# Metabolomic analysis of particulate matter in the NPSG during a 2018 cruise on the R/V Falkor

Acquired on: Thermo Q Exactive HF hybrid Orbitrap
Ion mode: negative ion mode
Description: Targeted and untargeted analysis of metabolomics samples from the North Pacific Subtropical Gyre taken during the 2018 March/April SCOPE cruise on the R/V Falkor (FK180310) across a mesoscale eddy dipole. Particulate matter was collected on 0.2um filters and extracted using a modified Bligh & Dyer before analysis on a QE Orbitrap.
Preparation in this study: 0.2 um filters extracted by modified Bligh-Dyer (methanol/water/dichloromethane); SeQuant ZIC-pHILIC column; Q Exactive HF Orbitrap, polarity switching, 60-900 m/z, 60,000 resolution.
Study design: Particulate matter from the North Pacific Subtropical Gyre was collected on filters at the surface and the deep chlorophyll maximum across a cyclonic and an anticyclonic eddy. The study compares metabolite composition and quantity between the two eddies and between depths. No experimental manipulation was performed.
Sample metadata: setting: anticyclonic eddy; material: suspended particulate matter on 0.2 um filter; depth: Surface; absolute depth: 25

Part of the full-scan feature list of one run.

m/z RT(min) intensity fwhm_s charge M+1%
107.035 3.05 1.5e6 4 - -
109.040 3.05 1.2e6 5 - -
61.001 3.05 9.0e5 5 - -
91.029 3.05 8.3e5 4 - -
61.001 3.12 1.3e6 56 - -
60.983 3.19 1.1e6 10 - -
61.996 3.30 8.7e5 482 - -
114.019 3.31 1.2e6 15 - -
115.025 3.34 2.2e6 10 1 5
106.040 3.36 6.0e6 4 1 6
107.035 3.36 2.1e6 4 - -
132.056 3.36 1.4e6 4 - -
91.029 3.36 8.9e5 4 - -
61.987 3.39 2.0e6 65 - -
60.983 3.40 1.1e6 23 - -
109.040 3.42 8.3e5 5 - -
106.040 3.51 6.7e6 6 - -
107.035 3.51 2.1e6 7 - -
83.024 3.51 1.9e6 7 - -
109.040 3.51 1.3e6 6 - -
132.056 3.51 1.3e6 4 - -
91.029 3.51 8.8e5 6 - -
139.031 3.52 1.7e6 18 - -
134.046 3.52 1.4e6 17 - -
132.056 3.55 9.1e5 3 - -
60.967 3.71 7.5e5 5 - -
106.040 3.72 3.8e6 10 - -
132.056 3.72 8.2e5 10 - -
337.906 3.80 1.6e6 215 - -
107.035 3.80 1.3e6 8 - -
61.001 3.80 7.6e5 7 - -
114.935 3.80 7.5e5 19 - -
136.040 3.81 3.1e6 15 - -
339.904 3.81 7.4e5 210 - -
60.983 3.89 1.1e6 13 - -
106.040 3.93 4.5e6 4 1 6
107.035 3.93 1.7e6 4 - -
109.040 3.93 1.0e6 5 - -
145.051 3.93 9.9e5 4 - -
132.056 3.93 9.3e5 4 - -
107.035 4.05 1.4e6 4 - -
132.056 4.05 7.8e5 5 - -
179.087 4.10 1.7e6 15 1 7
71.013 4.16 8.0e5 25 - -
61.001 4.27 1.1e6 37 - -
60.983 4.31 1.1e6 26 - -
60.967 4.34 8.7e5 8 - -
61.987 4.46 2.2e6 8 - -
61.987 4.52 8.5e6 4 - -
248.973 4.54 4.2e7 490 - -
60.983 4.55 9.9e5 9 - -
106.040 4.61 5.7e6 5 - -
109.040 4.61 1.4e6 6 - -
107.035 4.61 1.3e6 5 - -
61.987 4.64 1.3e7 12 - -
74.993 4.69 1.9e6 81 - -
60.983 4.71 9.7e5 8 - -
83.024 4.72 1.9e6 4 - -
132.056 4.72 1.1e6 4 - -
91.029 4.72 8.1e5 4 - -
126.904 4.77 6.6e6 15 - -
60.967 4.81 9.0e5 6 - -
60.983 4.84 1.0e6 9 - -
94.979 4.86 8.4e6 465 - -
89.023 4.89 1.6e6 22 - -
61.001 4.95 1.1e6 28 - -
106.040 5.01 6.4e6 4 - -
83.024 5.01 2.2e6 5 - -
107.035 5.01 1.9e6 4 - -
109.040 5.01 1.5e6 4 - -
145.050 5.01 1.1e6 4 - -
132.056 5.01 8.8e5 7 - -
65.013 5.01 7.7e5 5 - -
91.029 5.01 7.3e5 7 - -
60.983 5.14 1.0e6 11 - -
89.023 5.17 1.5e6 21 - -
61.000 5.36 1.1e6 15 - -
107.035 5.50 1.3e6 16 - -
60.983 5.51 1.1e6 9 - -
60.967 5.51 7.2e5 8 - -
62.996 5.53 6.6e6 485 - -
128.034 5.71 1.0e6 24 - -
106.040 5.74 3.9e6 7 - -
107.035 5.74 1.3e6 8 - -
109.040 5.74 9.7e5 7 - -
60.983 5.83 1.1e6 16 - -
107.035 6.02 1.6e6 5 - -
60.983 6.02 1.2e6 5 - -
126.997 6.02 7.8e5 9 - -
128.034 6.12 7.7e5 31 - -
124.990 6.14 1.1e6 30 - -
60.983 6.31 1.1e6 9 - -
60.983 6.35 1.1e6 9 - -
61.001 6.35 7.6e5 6 - -
60.967 6.41 9.8e5 13 - -
83.024 6.58 1.7e6 6 - -
150.041 6.68 9.3e5 15 - -
153.039 6.68 9.2e5 15 - -
106.040 6.73 8.6e6 3 - -
107.035 6.73 2.9e6 4 - -
132.056 6.73 1.6e6 4 - -
91.029 6.73 1.1e6 5 - -
120.056 6.73 9.1e5 4 - -
130.040 6.73 8.0e5 4 - -
118.040 6.73 7.8e5 4 - -
60.983 6.76 1.0e6 7 - -
60.008 6.91 2.0e6 135 - -
60.967 6.91 9.3e5 5 - -
60.967 6.93 9.6e5 7 - -
61.017 6.93 7.2e5 5 - -
106.040 6.97 4.6e6 5 1 7
107.035 6.97 1.7e6 4 - -
60.983 6.97 1.0e6 13 - -
205.071 6.97 1.0e6 122 - -
173.045 6.97 7.5e5 167 - -
61.001 7.00 1.0e6 12 - -
60.983 7.12 1.1e6 7 - -
132.056 7.14 1.4e6 8 - -
305.679 7.17 9.1e5 43 - -
106.040 7.18 5.4e6 10 - -
301.683 7.18 1.4e6 40 - -
109.040 7.18 1.0e6 10 - -
303.681 7.20 1.9e6 40 - -
61.001 7.20 1.2e6 104 - -
60.983 7.21 1.2e6 6 - -
61.001 7.26 9.2e5 7 - -
392.820 7.29 7.4e5 32 - -
60.983 7.32 1.1e6 33 - -
106.040 7.39 4.5e6 4 - -
61.995 7.47 9.3e6 484 - -
140.918 7.47 8.1e6 42 - -
264.737 7.47 5.4e6 25 1 11
260.741 7.47 1.7e6 23 1 13
80.916 7.49 9.3e7 40 - -
78.918 7.49 7.9e7 41 - -
262.739 7.49 4.8e6 25 - -
142.916 7.53 8.1e6 43 - -
60.992 7.55 6.0e8 486 - -
90.970 7.61 1.7e6 65 - -
61.001 7.67 9.9e5 33 - -
132.983 7.67 8.8e5 84 - -
76.990 7.67 7.8e5 63 - -
106.040 7.71 7.7e6 4 1 5
107.035 7.71 2.1e6 4 - -
83.024 7.71 2.0e6 6 - -
109.040 7.71 1.7e6 4 - -
132.056 7.71 1.5e6 4 - -
145.051 7.71 1.2e6 4 - -
91.029 7.71 9.9e5 4 - -
74.993 7.74 4.8e6 106 - -
90.970 7.74 1.5e6 23 - -
222.764 7.82 8.3e5 40 - -
76.990 7.82 7.1e5 20 - -
182.824 7.83 2.7e6 54 - -
60.983 7.83 8.7e5 15 - -
180.826 7.86 1.4e6 39 - -
184.822 7.86 1.2e6 54 - -
197.807 7.91 3.8e6 4 - -
195.810 7.91 2.7e6 5 - -
162.839 7.91 7.6e5 4 - -
128.891 8.00 1.6e6 5 - -
197.807 8.06 1.2e7 4 - -
195.810 8.06 9.1e6 5 - -
199.804 8.06 5.7e6 7 - -
160.841 8.06 4.2e6 4 - -
162.838 8.06 3.8e6 4 - -
218.789 8.06 2.1e6 21 1 16
178.815 8.06 8.0e5 19 - -
106.040 8.08 5.9e6 4 - -
107.035 8.08 1.4e6 13 - -
145.051 8.08 1.0e6 4 - -
216.791 8.08 9.4e5 19 1 18
109.040 8.08 9.1e5 5 - -
132.867 8.15 9.5e5 16 - -
197.807 8.17 7.4e5 4 - -
174.839 8.18 3.7e6 25 1 11
172.841 8.18 2.3e6 27 1 13
61.987 8.21 2.2e6 5 - -
94.956 8.26 7.0e5 48 - -
92.959 8.30 1.6e6 52 1 14
132.867 8.30 1.1e6 36 - -
129.892 8.49 2.2e6 19 - -
74.993 8.49 8.7e5 14 - -
106.040 8.50 4.9e6 5 - -
94.924 8.55 9.2e5 29 - -
126.903 8.58 7.4e5 48 - -
96.969 8.64 6.7e6 68 - -
98.966 8.64 2.7e6 68 - -
107.035 8.67 8.4e5 16 - -
110.925 8.82 4.7e6 57 1 13
114.919 8.87 8.5e5 57 - -
92.927 8.91 1.6e6 68 - -
94.924 8.97 1.1e6 42 - -
112.984 9.00 1.0e6 77 - -
162.838 9.23 1.8e6 4 - -
160.841 9.23 1.8e6 4 - -
195.976 9.26 2.7e6 33 - -
193.979 9.26 2.1e6 32 - -
144.969 9.28 1.1e6 31 - -
61.987 9.29 1.1e7 72 - -
140.975 9.29 3.2e6 31 - -
142.972 9.29 3.1e6 31 - -
89.968 9.29 1.9e6 29 - -
70.945 9.31 7.6e6 31 - -
72.942 9.31 5.9e6 32 - -
87.971 9.31 2.9e6 30 - -
74.939 9.31 1.2e6 31 - -
144.869 9.33 2.7e6 39 - -
148.863 9.33 8.9e5 37 - -
155.910 9.34 7.3e5 32 - -
146.866 9.37 2.6e6 41 - -
134.894 9.37 9.7e5 5 - -
197.973 9.40 1.3e6 36 - -
130.888 9.57 5.1e7 56 1 11
128.891 9.57 4.6e7 56 1 13
134.882 9.57 3.7e6 32 - -
111.926 9.57 8.3e5 9 - -
114.919 9.62 1.4e6 14 - -
110.925 9.65 7.4e6 15 1 13
126.903 9.65 1.6e6 14 - -
128.899 9.65 1.1e6 9 - -
188.879 9.65 7.9e5 8 1 23
224.812 9.66 2.5e6 5 1 25
222.815 9.66 1.4e6 5 1 23
168.916 9.66 9.5e5 9 - -
228.806 9.66 8.7e5 5 1 24
170.913 9.66 8.4e5 10 - -
206.846 9.66 8.2e5 7 1 21
96.969 9.68 1.3e7 79 - -
132.867 9.68 8.5e5 8 - -
150.950 9.72 1.0e6 27 - -
134.864 9.72 8.6e5 11 - -
108.936 9.74 7.8e5 33 - -
92.959 9.75 3.3e6 48 1 14
60.983 9.75 7.1e5 6 - -
98.966 9.77 5.3e6 70 - -
205.071 9.80 1.6e6 55 1 10
124.006 9.80 7.7e5 12 - -
61.987 9.91 4.7e6 10 - -
132.056 9.96 7.7e5 9 - -
106.040 9.97 4.0e6 8 1 6
267.072 9.97 1.4e6 20 1 10
109.040 9.97 9.4e5 7 - -
145.061 9.99 8.2e5 15 - -
353.149 10.08 1.7e6 13 - -
389.126 10.08 7.4e5 13 - -
129.018 10.20 7.1e5 38 - -
61.001 10.26 7.5e5 40 - -
61.987 10.38 4.2e6 14 - -
106.040 10.38 3.7e6 16 - -
75.993 10.40 9.3e5 53 - -
60.983 10.41 7.3e5 14 - -
94.979 10.46 3.9e6 190 - -
60.983 10.52 8.1e5 12 - -
61.987 10.58 3.3e6 5 - -
106.040 10.62 4.9e6 23 1 6
61.001 10.65 7.6e5 5 - -
76.990 10.67 1.1e6 70 - -
83.024 10.74 1.4e6 5 - -
61.987 10.76 3.6e6 15 - -
107.035 10.77 1.8e6 24 1 6
132.056 10.77 1.1e6 23 - -
60.983 10.82 8.6e5 12 - -
92.959 10.83 1.6e6 52 - -
146.045 10.85 1.4e6 12 - -
161.045 10.86 8.1e5 37 1 10
353.149 10.97 1.6e6 14 - -
61.987 11.06 3.1e6 9 - -
283.264 11.06 1.3e6 199 - -
248.973 11.12 3.2e7 548 - -
60.983 11.23 8.4e5 24 - -
61.987 11.29 2.6e6 8 - -
76.990 11.32 1.2e6 38 - -
121.043 11.51 2.5e6 7 1 4
117.018 11.54 1.2e6 23 - -
83.024 11.62 1.2e6 20 - -
147.029 11.65 1.5e6 76 - -
60.983 11.65 9.8e5 19 - -
107.035 11.66 1.8e6 10 - -
255.233 11.69 2.7e6 201 - -
132.983 11.69 2.4e6 165 - -
61.001 11.71 7.5e5 11 - -
91.029 11.72 7.1e5 13 - -
83.024 11.86 1.4e6 15 - -
145.051 11.86 1.0e6 5 - -
106.040 11.92 5.2e6 10 - -
98.966 11.93 1.8e6 5 - -
60.983 11.98 8.9e5 6 - -
98.966 12.04 1.8e6 23 - -
60.983 12.10 7.2e5 5 - -
75.993 12.12 1.1e6 139 - -
60.983 12.18 8.8e5 13 - -
103.003 12.25 9.3e5 24 - -
98.966 12.37 1.6e6 10 - -
60.983 12.39 9.5e5 11 - -
61.001 12.39 7.6e5 8 - -
106.040 12.43 5.2e6 5 - -
107.035 12.43 1.8e6 5 - -
132.056 12.43 1.3e6 5 - -
145.051 12.43 8.8e5 4 - -
132.983 12.49 2.1e6 14 - -
148.961 12.58 9.3e5 190 - -
90.970 12.63 3.7e6 191 - -
96.959 12.66 1.5e6 7 - -
60.983 12.72 9.3e5 7 - -
132.983 12.73 2.2e6 10 - -
74.993 12.76 7.9e6 191 - -
76.990 12.76 1.2e6 44 - -
61.001 12.78 1.0e6 5 - -
106.040 12.86 5.7e6 6 - -
212.075 12.89 6.7e6 708 - -
62.996 12.89 6.1e6 709 - -
171.991 12.89 1.6e6 4 - -
60.967 12.89 8.6e5 9 - -
61.017 12.89 7.0e5 8 - -
109.040 12.90 1.6e6 16 - -
138.937 12.90 1.3e6 10 - -
118.941 12.90 1.3e6 9 - -
61.001 12.92 9.9e5 19 - -
232.874 12.93 1.6e6 57 - -
140.976 12.95 1.1e6 13 - -
96.713 12.96 1.4e6 5 - -
95.983 12.96 7.6e5 12 - -
107.035 12.97 2.7e6 5 - -
145.051 12.97 7.2e5 6 - -
176.997 13.00 2.5e6 4 - -
97.963 13.02 3.2e6 33 - -
107.944 13.02 8.1e5 19 - -
96.714 13.03 2.0e6 12 - -
527.826 13.03 1.1e6 22 - -
407.889 13.03 1.0e6 21 - -
735.845 13.03 7.2e5 17 - -
195.926 13.05 4.3e6 34 - -
176.916 13.05 3.6e6 29 - -
97.205 13.05 2.3e6 12 - -
96.908 13.05 1.4e6 5 - -
332.838 13.05 1.3e6 36 - -
414.828 13.05 1.2e6 26 - -
534.766 13.05 1.1e6 30 - -
292.895 13.06 6.8e6 20 - -
505.856 13.06 1.9e6 21 - -
294.891 13.06 9.6e5 22 - -
548.747 13.06 9.3e5 22 - -
96.959 13.08 1.9e9 33 - -
194.927 13.08 2.8e8 33 1 0
98.963 13.08 1.6e7 33 - -
625.794 13.08 1.5e6 20 - -
510.799 13.08 1.4e6 27 - -
642.820 13.08 1.2e6 27 - -
428.809 13.08 9.1e5 33 - -
434.814 13.08 8.7e5 38 - -
98.955 13.10 8.6e7 33 - -
314.865 13.10 4.3e7 36 1 15
97.958 13.10 1.5e7 32 - -
79.956 13.10 1.2e7 26 - -
330.842 13.10 8.5e6 35 - -
532.769 13.10 2.4e6 28 - -
81.952 13.10 1.1e6 19 - -
318.857 13.10 1.0e6 35 - -
100.959 13.10 8.8e5 20 - -
95.951 13.11 9.9e5 25 - -
620.851 13.11 9.7e5 19 - -
412.832 13.13 3.7e6 33 1 21
96.870 13.13 7.2e5 27 - -
254.871 13.13 7.0e5 44 - -
390.863 13.14 1.5e6 23 - -
106.040 13.17 7.7e6 5 - -
176.997 13.17 3.1e6 5 - -
107.035 13.17 2.9e6 5 - -
83.024 13.17 1.8e6 5 - -
145.051 13.17 1.0e6 5 - -
91.029 13.17 9.7e5 7 - -
757.814 13.17 7.2e5 27 - -
174.937 13.19 1.4e6 51 - -
111.946 13.19 9.3e5 17 - -
533.769 13.20 7.6e5 18 - -
252.874 13.22 1.2e6 45 - -
98.966 13.23 2.5e6 52 - -
61.987 13.26 3.0e6 23 - -
96.714 13.29 1.5e6 10 - -
434.800 13.32 7.2e5 54 - -
216.909 13.34 6.5e6 44 - -
61.001 13.37 8.0e5 14 - -
156.902 13.37 7.5e5 47 - -
216.897 13.40 7.1e6 61 - -
96.941 13.41 1.5e6 16 - -
218.894 13.45 1.4e6 59 - -
61.987 13.48 2.7e6 57 - -
217.897 13.49 1.1e6 56 - -
96.714 13.49 9.3e5 4 - -
60.983 13.52 1.0e6 24 - -
83.024 13.54 1.4e6 8 - -
145.051 13.55 8.3e5 9 - -
107.035 13.60 2.5e6 10 - -
109.040 13.60 1.6e6 15 - -
131.035 13.60 8.2e5 6 - -
91.029 13.60 8.2e5 8 - -
154.905 13.63 1.5e6 55 - -
61.001 13.66 1.0e6 14 - -
106.040 13.69 5.3e6 5 - -
